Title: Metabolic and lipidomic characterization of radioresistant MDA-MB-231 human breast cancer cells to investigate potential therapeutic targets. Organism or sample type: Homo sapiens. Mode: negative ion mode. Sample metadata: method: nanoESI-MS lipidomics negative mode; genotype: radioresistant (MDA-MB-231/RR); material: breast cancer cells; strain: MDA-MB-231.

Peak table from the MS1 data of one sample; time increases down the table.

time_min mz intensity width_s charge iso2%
0.35 599.8 4.3e3 6 - -
0.35 750.6 4.1e3 3 - -
0.35 640.0 3.7e3 9 - -
0.35 667.2 3.3e3 5 - -
0.36 612.7 6.2e3 11 - -
0.36 549.9 4.4e3 4 - -
0.36 721.6 3.3e3 5 - -
0.36 484.4 2.9e3 3 - -
0.36 540.2 2.9e3 8 - -
0.36 1030.2 2.8e3 3 1 -
0.36 819.4 4.1e3 5 - -
0.36 1040.0 4.0e3 11 - -
0.36 636.0 3.0e3 7 - -
0.36 590.2 5.9e3 6 - -
0.36 575.9 4.7e3 3 - -
0.36 776.6 3.4e3 7 - -
0.36 642.0 3.3e3 9 - -
0.36 1084.4 2.8e3 6 - -
0.36 552.2 4.5e3 11 - -
0.36 551.8 3.3e3 4 - -
0.36 1087.9 2.9e3 3 - -
0.36 549.4 2.8e3 3 - -
0.37 608.1 7.1e3 12 - -
0.37 748.5 6.4e3 6 - -
0.37 791.4 3.0e3 5 - -
0.37 818.4 6.1e3 8 - -
0.37 569.2 3.7e3 9 - -
0.37 885.2 3.7e3 1 - -
0.37 774.5 3.6e3 5 - -
0.37 639.6 3.5e3 10 - -
0.37 1037.9 3.0e3 5 - -
0.37 1087.7 2.9e3 8 - -
0.37 1084.6 2.8e3 1 - -
0.37 587.3 7.1e3 4 - -
0.37 761.4 6.4e3 5 - -
0.37 534.2 3.9e3 6 - -
0.37 598.9 2.8e3 3 - -
0.37 758.2 4.3e3 18 - -
0.37 640.3 3.3e3 1 - -
0.37 510.6 3.2e3 4 - -
